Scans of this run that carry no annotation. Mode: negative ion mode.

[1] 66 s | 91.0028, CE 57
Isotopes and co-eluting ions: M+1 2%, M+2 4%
79.190(100); 75.955(89); 71.417(87); 59.476(79)

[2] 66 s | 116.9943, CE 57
73.029(100); 99.008(8); 99.925(4)

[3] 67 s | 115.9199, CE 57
115.920(100); 99.925(83); 76.942(7)

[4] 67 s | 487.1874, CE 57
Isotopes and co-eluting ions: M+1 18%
273.412(100); 88.570(97); 198.963(96); 95.448(80)
110.264(80); 64.053(75)

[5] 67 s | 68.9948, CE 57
68.995(100); 65.287(6)

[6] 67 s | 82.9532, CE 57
82.953(100); 66.958(12)

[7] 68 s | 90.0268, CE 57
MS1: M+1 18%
90.027(100); 74.050(17); 78.295(13); 84.403(13)

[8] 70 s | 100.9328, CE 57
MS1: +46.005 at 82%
100.932(100); 82.820(91); 60.954(80)

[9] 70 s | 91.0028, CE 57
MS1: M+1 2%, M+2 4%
51.737(100)

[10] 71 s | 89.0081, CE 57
71.013(100); 87.008(55); 59.013(17)

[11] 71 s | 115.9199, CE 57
115.920(100); 99.925(82)

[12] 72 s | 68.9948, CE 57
68.995(100); 65.168(5)

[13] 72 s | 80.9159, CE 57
80.916(100); 80.964(1)

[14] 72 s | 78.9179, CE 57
78.918(100); 63.944(1)

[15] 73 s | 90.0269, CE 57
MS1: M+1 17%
90.027(100); 52.312(26); 54.445(23)

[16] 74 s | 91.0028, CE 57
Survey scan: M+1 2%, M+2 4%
56.061(100); 69.011(99)

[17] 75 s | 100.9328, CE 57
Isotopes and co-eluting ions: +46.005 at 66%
100.932(100); 95.971(40)

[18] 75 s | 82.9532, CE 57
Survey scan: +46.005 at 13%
82.953(100); 66.958(10); 66.399(1)

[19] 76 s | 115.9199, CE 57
115.920(100); 99.925(59); 67.387(7); 73.149(6)
106.253(6)

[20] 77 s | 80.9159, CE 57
80.916(100)

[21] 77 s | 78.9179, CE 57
78.918(100)

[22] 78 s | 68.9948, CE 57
68.995(100); 54.927(6); 59.601(5)

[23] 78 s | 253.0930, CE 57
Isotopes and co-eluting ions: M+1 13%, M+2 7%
80.916(100); 78.918(32); 172.991(18); 154.980(16)
241.975(8)

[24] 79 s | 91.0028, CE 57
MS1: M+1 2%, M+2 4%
68.128(100); 64.637(87); 79.956(83)

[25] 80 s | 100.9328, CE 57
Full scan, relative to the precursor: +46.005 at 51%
100.933(100); 83.861(34); 98.350(31); 67.673(28)

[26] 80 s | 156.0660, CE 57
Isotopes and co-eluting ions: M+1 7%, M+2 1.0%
156.066(100); 122.842(1)

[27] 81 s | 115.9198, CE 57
115.920(100); 99.925(86); 56.989(7)

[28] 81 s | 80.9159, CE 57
80.916(100)

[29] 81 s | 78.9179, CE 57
78.918(100)

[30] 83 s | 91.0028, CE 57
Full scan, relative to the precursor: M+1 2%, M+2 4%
75.826(100); 89.111(97); 55.650(78)

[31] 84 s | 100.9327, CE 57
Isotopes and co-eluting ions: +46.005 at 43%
100.932(100); 84.010(51); 72.007(44); 77.110(39)

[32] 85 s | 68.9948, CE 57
68.995(100); 60.530(6); 56.370(6); 50.326(6)

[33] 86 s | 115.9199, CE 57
115.920(100); 99.925(66); 54.970(5)

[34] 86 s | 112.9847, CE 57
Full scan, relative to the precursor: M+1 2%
68.995(100); 112.985(3)

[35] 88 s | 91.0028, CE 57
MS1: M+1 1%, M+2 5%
52.875(100); 54.022(91); 77.642(88); 69.873(84)

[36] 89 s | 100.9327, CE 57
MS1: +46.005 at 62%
100.933(100); 84.003(49); 70.165(44); 50.368(41)
76.405(40)

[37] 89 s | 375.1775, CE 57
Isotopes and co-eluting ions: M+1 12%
133.050(100); 132.800(76); 241.116(73); 106.668(73)
68.796(72); 183.599(70); 156.562(70); 92.662(70)
245.501(63)

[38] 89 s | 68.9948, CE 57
68.995(100); 59.126(5)

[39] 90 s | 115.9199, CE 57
115.920(100); 99.925(82); 60.973(8)

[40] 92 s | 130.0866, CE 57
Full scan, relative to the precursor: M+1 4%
130.087(100); 88.040(37)

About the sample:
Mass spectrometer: Thermo Q Exactive HF hybrid Orbitrap
Run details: run type: medium control; treatment: Desipraminehydrochloride; medium: Brain Heart Infusion; dose: 20 µM; material: bacterial growth medium; chromatography: HILIC; ACQUITY UPLC BEH Amide (150 x 2.1mm,1.7um)
Study: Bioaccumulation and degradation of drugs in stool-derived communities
